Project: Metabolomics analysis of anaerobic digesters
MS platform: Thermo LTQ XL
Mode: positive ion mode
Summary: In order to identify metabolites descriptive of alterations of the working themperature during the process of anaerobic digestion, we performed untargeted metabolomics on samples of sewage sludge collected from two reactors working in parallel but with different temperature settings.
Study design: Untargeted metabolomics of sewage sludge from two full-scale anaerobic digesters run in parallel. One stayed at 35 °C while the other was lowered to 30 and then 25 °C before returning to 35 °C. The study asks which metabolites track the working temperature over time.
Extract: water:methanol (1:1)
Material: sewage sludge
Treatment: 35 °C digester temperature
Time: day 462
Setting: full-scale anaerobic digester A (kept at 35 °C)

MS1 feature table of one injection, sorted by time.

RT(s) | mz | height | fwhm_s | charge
1023 | 223.005 | 1.1e4 | 9 | -
1024 | 158.996 | 1.5e5 | 17 | -
1024 | 255.939 | 1.1e4 | 18 | -
1024 | 198.950 | 1.0e4 | 31 | -
1024 | 256.946 | 8.6e3 | 9 | -
1025 | 243.287 | 1.4e4 | 22 | -
1026 | 298.994 | 1.0e4 | 13 | -
1026 | 435.250 | 9.6e3 | 49 | -
1026 | 196.905 | 9.1e3 | 12 | -
1026 | 158.987 | 8.7e3 | 6 | -
1026 | 194.803 | 8.4e3 | 37 | -
1027 | 268.097 | 2.7e4 | 15 | -
1028 | 178.125 | 4.0e4 | 137 | -
1029 | 286.106 | 1.6e4 | 21 | -
1029 | 123.090 | 9.4e3 | 6 | -
1030 | 164.140 | 2.0e4 | 21 | -
1030 | 268.103 | 1.9e4 | 36 | -
1030 | 288.117 | 1.6e4 | 21 | -
1030 | 165.050 | 1.1e4 | 76 | -
1031 | 74.096 | 2.6e5 | 17 | -
1031 | 326.068 | 2.0e4 | 38 | -
1031 | 166.116 | 1.2e4 | 19 | -
1031 | 172.152 | 8.7e3 | 16 | -
1031 | 305.157 | 7.7e3 | 8 | -
1032 | 286.120 | 2.5e4 | 34 | -
1032 | 164.079 | 1.9e4 | 16 | -
1032 | 358.012 | 1.0e4 | 7 | -
1034 | 114.091 | 1.6e4 | 9 | -
1035 | 88.075 | 1.8e5 | 8 | -
1035 | 75.099 | 1.3e4 | 18 | -
1036 | 100.112 | 1.0e4 | 30 | -
1037 | 144.982 | 5.8e4 | 158 | -
1037 | 237.979 | 1.4e4 | 43 | -
1037 | 463.302 | 1.3e4 | 40 | -
1037 | 207.159 | 1.1e4 | 9 | -
1037 | 164.089 | 1.0e4 | 11 | -
1037 | 89.071 | 1.0e4 | 14 | -
1037 | 269.100 | 9.3e3 | 11 | -
1037 | 155.154 | 9.0e3 | 28 | -
1038 | 87.091 | 1.1e4 | 53 | -
1038 | 298.994 | 8.4e3 | 6 | -
1039 | 146.095 | 1.3e4 | 8 | -
1039 | 139.991 | 9.7e3 | 5 | -
1040 | 164.106 | 8.3e4 | 10 | -
1040 | 164.094 | 1.4e4 | 7 | -
1040 | 474.974 | 1.1e4 | 5 | -
1040 | 149.117 | 9.1e3 | 13 | -
1040 | 286.121 | 2.1e4 | 37 | -
1040 | 200.019 | 1.8e4 | 6 | -
1041 | 326.067 | 2.0e4 | 22 | -
1041 | 458.347 | 9.9e3 | 4 | -
1042 | 64.015 | 3.6e5 | 3 | -
1042 | 118.086 | 1.9e4 | 7 | -
1043 | 158.996 | 1.3e5 | 9 | -
1043 | 81.988 | 2.5e4 | 13 | -
1043 | 218.996 | 2.1e4 | 10 | -
1044 | 114.091 | 2.4e4 | 136 | -
1044 | 241.528 | 1.6e4 | 4 | -
1044 | 99.091 | 1.2e4 | 24 | -
1044 | 202.019 | 1.0e4 | 19 | -
1044 | 254.938 | 8.8e3 | 14 | -
1044 | 200.042 | 8.7e3 | 10 | -
1044 | 109.076 | 8.0e3 | 21 | -
1045 | 146.093 | 2.7e4 | 5 | -
1045 | 268.097 | 2.3e4 | 13 | -
1045 | 208.990 | 1.1e4 | 9 | -
1045 | 163.132 | 1.1e4 | 35 | -
1045 | 273.167 | 9.3e3 | 5 | -
1045 | 233.914 | 9.1e3 | 7 | -
1046 | 74.096 | 2.5e5 | 16 | -
1046 | 414.321 | 1.1e4 | 37 | -
1046 | 309.098 | 8.9e3 | 13 | -
1047 | 255.939 | 1.0e4 | 41 | -
1048 | 164.091 | 7.7e3 | 4 | -
1049 | 181.028 | 3.3e5 | 42 | -
1049 | 256.949 | 8.5e3 | 4 | -
1050 | 306.263 | 9.0e3 | 26 | -
1051 | 157.974 | 1.0e4 | 13 | -
1051 | 60.057 | 8.1e3 | 20 | -
1052 | 61.047 | 1.2e4 | 19 | -
1052 | 172.152 | 8.6e3 | 8 | -
1053 | 325.073 | 2.5e4 | 16 | -
1053 | 146.094 | 2.0e4 | 9 | -
1053 | 164.095 | 1.4e4 | 21 | -
1053 | 138.938 | 1.1e4 | 14 | -
1053 | 164.128 | 1.0e4 | 17 | -
1053 | 77.004 | 1.0e4 | 13 | -
1053 | 267.172 | 9.5e3 | 47 | -
1053 | 200.014 | 8.7e3 | 8 | -
1053 | 239.106 | 8.0e3 | 10 | -
1054 | 158.996 | 1.4e5 | 40 | -
1054 | 105.042 | 1.8e4 | 15 | -
1054 | 200.018 | 1.3e4 | 10 | -
1054 | 141.113 | 8.9e3 | 4 | -
1055 | 164.117 | 3.0e4 | 4 | -
1055 | 104.107 | 7.9e3 | 7 | -
1056 | 124.087 | 1.2e4 | 12 | -
1056 | 75.099 | 1.0e4 | 23 | -
1057 | 98.975 | 1.4e4 | 22 | -
1057 | 164.106 | 8.2e4 | 5 | -
1057 | 120.966 | 1.9e4 | 11 | -
1057 | 309.099 | 1.4e4 | 8 | -
1057 | 286.099 | 1.0e4 | 13 | -
1058 | 286.120 | 2.2e4 | 27 | -
1058 | 286.106 | 2.0e4 | 21 | -
1058 | 77.071 | 1.6e4 | 43 | -
1058 | 286.129 | 7.6e3 | 5 | -
1059 | 140.001 | 3.6e5 | 11 | -
1059 | 90.525 | 1.2e4 | 8 | -
1059 | 196.918 | 1.1e4 | 17 | -
1060 | 164.124 | 1.2e4 | 13 | -
1060 | 193.143 | 8.9e3 | 17 | -
1061 | 112.895 | 1.5e4 | 8 | -
1061 | 172.152 | 7.6e3 | 6 | -
1062 | 268.097 | 2.9e4 | 4 | -
1062 | 98.975 | 1.9e4 | 10 | -
1062 | 104.992 | 1.3e4 | 34 | -
1062 | 254.938 | 7.7e3 | 14 | -
1063 | 124.094 | 1.9e4 | 8 | -
1063 | 118.086 | 1.7e4 | 14 | -
1063 | 289.113 | 1.2e4 | 55 | -
1064 | 81.987 | 3.5e4 | 41 | -
1064 | 164.079 | 2.0e4 | 4 | -
1064 | 200.019 | 1.6e4 | 16 | -
1064 | 220.021 | 1.0e4 | 22 | -
1065 | 183.061 | 9.9e3 | 19 | -
1065 | 458.347 | 8.2e3 | 10 | -
1066 | 166.114 | 2.2e4 | 21 | -
1066 | 463.302 | 1.4e4 | 71 | -
1066 | 158.985 | 1.4e4 | 21 | -
1066 | 479.276 | 1.3e4 | 39 | -
1066 | 305.087 | 1.2e4 | 40 | -
1067 | 124.087 | 1.2e4 | 9 | -
1067 | 139.990 | 8.6e3 | 30 | -
1068 | 124.095 | 1.0e4 | 4 | -
1068 | 208.990 | 9.1e3 | 11 | -
1068 | 157.974 | 7.6e3 | 19 | -
1070 | 219.036 | 9.3e3 | 13 | -
1072 | 183.047 | 3.6e4 | 14 | -
1072 | 222.004 | 1.9e4 | 8 | -
1072 | 98.975 | 1.7e4 | 8 | -
1072 | 60.057 | 7.7e3 | 4 | -
1072 | 81.044 | 7.7e3 | 13 | -
1073 | 105.042 | 1.1e4 | 10 | -
1074 | 286.106 | 2.7e4 | 14 | -
1074 | 200.028 | 1.2e4 | 12 | -
1074 | 82.970 | 8.4e3 | 49 | -
1074 | 96.921 | 7.8e3 | 15 | -
1074 | 325.073 | 2.5e4 | 21 | -
1074 | 268.097 | 2.1e4 | 34 | -
1074 | 243.287 | 1.3e4 | 29 | -
1074 | 60.057 | 8.6e3 | 13 | -
1075 | 200.027 | 2.1e4 | 13 | -
1075 | 200.018 | 1.6e4 | 9 | -
1075 | 66.150 | 1.0e4 | 205 | -
1075 | 79.990 | 9.8e3 | 6 | -
1076 | 146.093 | 2.2e4 | 32 | -
1076 | 98.975 | 1.6e4 | 20 | -
1076 | 195.122 | 9.9e3 | 21 | -
1076 | 155.154 | 8.5e3 | 13 | -
1076 | 104.107 | 8.2e3 | 26 | -
1077 | 140.001 | 3.7e5 | 16 | -
1077 | 166.106 | 2.7e5 | 62 | -
1077 | 74.096 | 2.6e5 | 15 | -
1077 | 114.091 | 1.9e4 | 26 | -
1079 | 286.107 | 2.1e4 | 10 | -
1079 | 158.153 | 1.1e4 | 39 | -
1079 | 60.045 | 9.1e3 | 13 | -
1080 | 112.896 | 1.1e4 | 18 | -
1080 | 267.171 | 9.9e3 | 9 | -
1081 | 164.123 | 1.6e4 | 20 | -
1082 | 101.071 | 3.7e4 | 19 | -
1082 | 105.042 | 1.1e4 | 7 | -
1082 | 164.130 | 9.9e3 | 8 | -
1082 | 61.047 | 9.5e3 | 17 | -
1082 | 414.321 | 1.0e4 | 36 | -
1082 | 286.128 | 9.6e3 | 15 | -
1082 | 141.005 | 9.1e3 | 28 | -
1082 | 163.132 | 8.6e3 | 23 | -
1083 | 326.067 | 2.7e4 | 14 | -
1083 | 239.105 | 1.1e4 | 13 | -
1084 | 77.071 | 1.4e4 | 23 | -
1084 | 358.368 | 9.7e3 | 13 | -
1085 | 140.001 | 3.2e5 | 9 | -
1085 | 325.073 | 2.6e4 | 12 | -
1085 | 193.142 | 1.2e4 | 25 | -
1085 | 168.122 | 1.0e4 | 47 | -
1085 | 302.305 | 7.8e3 | 26 | -
1086 | 164.103 | 3.5e4 | 9 | -
1086 | 164.119 | 2.0e4 | 12 | -
1086 | 286.125 | 9.5e3 | 7 | -
1086 | 324.061 | 7.6e3 | 12 | -
1086 | 155.154 | 7.6e3 | 10 | -
1087 | 158.996 | 1.0e5 | 61 | -
1088 | 200.019 | 1.3e4 | 31 | -
1088 | 458.348 | 1.0e4 | 13 | -
1088 | 104.107 | 8.9e3 | 10 | -
1089 | 88.075 | 2.1e5 | 47 | -
1089 | 164.113 | 1.1e5 | 21 | -
1090 | 286.099 | 9.4e3 | 22 | -
1091 | 81.988 | 2.8e4 | 20 | -
1091 | 176.139 | 1.3e4 | 30 | -
1092 | 181.028 | 2.8e5 | 44 | -
1092 | 60.043 | 9.9e3 | 12 | -
1092 | 406.202 | 8.1e3 | 7 | -
1093 | 120.966 | 2.0e4 | 5 | -
1093 | 218.996 | 1.2e4 | 8 | -
1093 | 183.061 | 9.2e3 | 21 | -
1093 | 370.295 | 9.1e3 | 10 | -
1093 | 77.004 | 8.7e3 | 12 | -
1094 | 140.001 | 3.5e5 | 25 | -
1094 | 479.276 | 1.5e4 | 4 | -
1094 | 358.368 | 1.1e4 | 11 | -
1094 | 310.092 | 8.2e3 | 4 | -
1095 | 196.918 | 1.1e4 | 32 | -
1096 | 64.015 | 3.7e5 | 20 | -
1096 | 164.107 | 1.1e5 | 12 | -
1096 | 286.107 | 2.5e4 | 9 | -
1096 | 98.975 | 1.4e4 | 9 | -
1096 | 158.985 | 1.1e4 | 33 | -
1096 | 158.154 | 9.8e3 | 13 | -
1096 | 309.098 | 8.9e3 | 18 | -
1097 | 130.160 | 8.4e3 | 7 | -
1097 | 435.250 | 7.8e3 | 15 | -
1098 | 288.117 | 1.7e4 | 30 | -
1098 | 124.087 | 1.4e4 | 28 | -
1098 | 77.071 | 1.3e4 | 4 | -
1098 | 243.287 | 9.9e3 | 14 | -
1098 | 192.052 | 9.6e3 | 15 | -
1098 | 286.101 | 8.4e3 | 8 | -
1099 | 164.088 | 8.3e3 | 5 | -
1100 | 60.057 | 1.2e4 | 47 | -
1100 | 502.373 | 8.6e3 | 13 | -
1100 | 87.091 | 8.2e3 | 7 | -
1100 | 155.154 | 8.0e3 | 6 | -
1101 | 268.097 | 2.4e4 | 11 | -
1101 | 241.000 | 1.0e4 | 11 | -
1102 | 398.002 | 8.0e3 | 16 | -
1103 | 326.067 | 2.2e4 | 13 | -
1103 | 104.107 | 1.4e4 | 11 | -
1103 | 302.305 | 1.2e4 | 13 | -
1104 | 286.122 | 1.8e4 | 9 | -
1104 | 98.975 | 1.2e4 | 9 | -
1104 | 164.085 | 1.1e4 | 10 | -
1104 | 149.117 | 1.1e4 | 11 | -
1106 | 146.093 | 2.1e4 | 10 | -
1106 | 112.895 | 1.8e4 | 21 | -
1106 | 200.996 | 1.2e4 | 23 | -
1106 | 309.098 | 8.4e3 | 14 | -
1107 | 286.107 | 2.3e4 | 10 | -
1107 | 458.347 | 8.1e3 | 8 | -
1108 | 325.073 | 2.8e4 | 33 | -
1108 | 384.082 | 2.3e4 | 92 | -
1108 | 192.544 | 1.3e4 | 7 | -
1108 | 164.106 | 7.8e4 | 10 | -
1108 | 370.295 | 8.0e3 | 22 | -
1110 | 267.172 | 1.1e4 | 36 | -
1110 | 150.095 | 9.2e3 | 10 | -
1110 | 286.096 | 8.5e3 | 6 | -
1113 | 64.015 | 3.3e5 | 6 | -
1113 | 120.966 | 1.8e4 | 9 | -
1113 | 124.095 | 1.4e4 | 10 | -
1114 | 242.284 | 5.3e4 | 511 | -
1114 | 101.071 | 3.1e4 | 29 | -
1114 | 200.018 | 1.3e4 | 12 | -
1114 | 200.019 | 1.2e4 | 22 | -
1114 | 83.060 | 9.3e3 | 5 | -
1114 | 286.101 | 8.8e3 | 6 | -
1116 | 64.015 | 3.4e5 | 13 | -
1116 | 144.982 | 5.1e4 | 150 | -
1116 | 178.125 | 3.2e4 | 14 | -
1116 | 81.987 | 2.7e4 | 22 | -
1116 | 164.140 | 2.3e4 | 18 | -
1116 | 502.373 | 7.6e3 | 9 | -
1116 | 74.096 | 2.3e5 | 18 | -
1116 | 286.106 | 2.2e4 | 19 | -
1116 | 435.249 | 1.1e4 | 11 | -
1116 | 167.963 | 7.7e3 | 12 | -
1117 | 200.028 | 1.0e4 | 5 | -
1117 | 149.117 | 8.2e3 | 6 | -
1118 | 218.997 | 9.9e3 | 6 | -
1118 | 239.106 | 8.0e3 | 8 | -
1119 | 286.123 | 1.8e4 | 7 | -
1119 | 155.154 | 9.6e3 | 15 | -
1120 | 268.098 | 3.0e4 | 10 | -
1120 | 309.099 | 1.1e4 | 16 | -
1120 | 158.985 | 1.1e4 | 11 | -
1120 | 96.921 | 8.8e3 | 38 | -
1120 | 172.152 | 7.8e3 | 28 | -
1122 | 140.001 | 2.7e5 | 7 | -
1123 | 164.079 | 2.3e4 | 28 | -
1123 | 325.072 | 2.2e4 | 18 | -
1123 | 164.140 | 2.1e4 | 5 | -
1123 | 146.980 | 1.8e4 | 7 | -
1123 | 164.124 | 1.5e4 | 10 | -
1123 | 158.153 | 1.2e4 | 14 | -
1124 | 146.093 | 3.3e4 | 6 | -
1124 | 270.093 | 8.2e3 | 8 | -
1124 | 77.004 | 8.2e3 | 28 | -
1125 | 269.101 | 1.1e4 | 8 | -
1125 | 168.122 | 1.1e4 | 28 | -
1125 | 165.050 | 9.4e3 | 32 | -
1125 | 164.092 | 9.0e3 | 37 | -
1125 | 286.107 | 2.5e4 | 21 | -
1125 | 288.117 | 1.4e4 | 18 | -
1125 | 98.975 | 1.3e4 | 12 | -
1125 | 306.263 | 1.1e4 | 36 | -
1126 | 193.143 | 9.8e3 | 8 | -
1126 | 155.154 | 9.1e3 | 20 | -
1127 | 112.895 | 1.8e4 | 6 | -
1127 | 326.065 | 1.8e4 | 17 | -
1127 | 200.996 | 1.0e4 | 23 | -
1127 | 141.005 | 7.9e3 | 17 | -
1128 | 241.528 | 1.8e4 | 13 | -
1128 | 195.122 | 8.2e3 | 30 | -
1129 | 74.096 | 2.1e5 | 6 | -
1129 | 268.097 | 2.9e4 | 6 | -
1130 | 192.052 | 8.4e3 | 10 | -
1131 | 288.118 | 2.6e4 | 3 | -
1131 | 202.026 | 7.9e3 | 7 | -
1132 | 286.101 | 1.0e4 | 8 | -
1132 | 164.126 | 8.8e3 | 11 | -
1133 | 326.067 | 2.6e4 | 13 | -
1134 | 164.140 | 1.8e4 | 22 | -
1134 | 310.091 | 7.6e3 | 17 | -
1134 | 286.098 | 1.2e4 | 30 | -
1134 | 398.001 | 1.1e4 | 31 | -
1134 | 166.116 | 8.7e3 | 4 | -
1135 | 105.042 | 1.1e4 | 23 | -
1135 | 378.321 | 7.9e3 | 13 | -
1136 | 176.139 | 8.9e3 | 78 | -
1136 | 354.907 | 8.4e3 | 10 | -
1137 | 458.347 | 9.8e3 | 30 | -
1137 | 89.071 | 8.7e3 | 28 | -
1138 | 98.975 | 1.2e4 | 20 | -
1139 | 218.996 | 1.6e4 | 21 | -
1140 | 64.015 | 3.5e5 | 10 | -
1140 | 325.073 | 2.5e4 | 11 | -
1140 | 104.992 | 1.4e4 | 46 | -
1140 | 200.018 | 1.1e4 | 17 | -
1140 | 286.129 | 1.1e4 | 24 | -
1140 | 370.295 | 8.5e3 | 18 | -
1142 | 60.063 | 2.3e4 | 12 | -
1142 | 74.096 | 2.4e5 | 19 | -
1143 | 193.142 | 8.3e3 | 13 | -
1144 | 326.066 | 2.1e4 | 30 | -
1145 | 164.092 | 1.0e4 | 11 | -
1145 | 267.171 | 1.0e4 | 19 | -
1145 | 206.991 | 9.0e3 | 22 | -
1145 | 302.305 | 7.8e3 | 34 | -
1146 | 146.094 | 2.2e4 | 21 | -
1146 | 163.132 | 8.6e3 | 11 | -
1148 | 88.075 | 1.6e5 | 42 | -
1149 | 286.108 | 2.7e4 | 10 | -
1149 | 130.058 | 8.3e3 | 21 | -
1149 | 553.207 | 8.0e3 | 11 | -
1150 | 286.128 | 8.7e3 | 10 | -
1151 | 325.072 | 2.7e4 | 7 | -
1151 | 286.106 | 2.3e4 | 27 | -
1151 | 286.099 | 1.1e4 | 8 | -
1151 | 83.060 | 1.0e4 | 13 | -
1151 | 419.276 | 9.7e3 | 22 | -
1151 | 96.921 | 9.0e3 | 4 | -
1151 | 241.528 | 8.5e3 | 5 | -
1151 | 81.987 | 2.8e4 | 58 | -
1153 | 140.001 | 2.1e5 | 11 | -
1153 | 114.091 | 2.0e4 | 38 | -
1154 | 158.996 | 8.1e4 | 14 | -
1154 | 183.047 | 3.1e4 | 23 | -
1154 | 105.042 | 9.0e3 | 13 | -
1154 | 435.250 | 8.7e3 | 30 | -
1155 | 101.070 | 3.7e4 | 23 | -
1155 | 77.004 | 8.0e3 | 13 | -
1156 | 166.106 | 2.9e5 | 121 | -
1156 | 479.276 | 1.2e4 | 65 | -
1156 | 141.005 | 1.1e4 | 15 | -
1156 | 98.975 | 9.5e3 | 17 | -
1156 | 458.347 | 9.5e3 | 20 | -
1157 | 286.107 | 2.8e4 | 17 | -
1157 | 286.121 | 2.7e4 | 41 | -
1157 | 200.027 | 8.8e3 | 11 | -
1157 | 99.091 | 8.6e3 | 16 | -
1157 | 163.132 | 7.6e3 | 26 | -
1158 | 268.096 | 3.0e4 | 8 | -
1158 | 158.153 | 1.1e4 | 13 | -
1158 | 217.049 | 8.7e3 | 42 | -
1158 | 164.125 | 8.0e3 | 6 | -
1158 | 309.098 | 7.9e3 | 8 | -
1159 | 196.918 | 1.1e4 | 13 | -
1160 | 391.284 | 1.3e4 | 23 | -
1160 | 414.954 | 1.1e4 | 6 | -
1160 | 324.061 | 7.8e3 | 7 | -
1160 | 326.067 | 2.2e4 | 31 | -
1160 | 184.045 | 1.1e4 | 11 | -
1161 | 140.001 | 2.2e5 | 12 | -
1161 | 74.096 | 2.1e5 | 48 | -
1161 | 309.098 | 8.0e3 | 7 | -
1162 | 146.094 | 2.6e4 | 4 | -
1162 | 164.171 | 2.3e4 | 165 | -
1162 | 155.154 | 1.4e4 | 16 | -
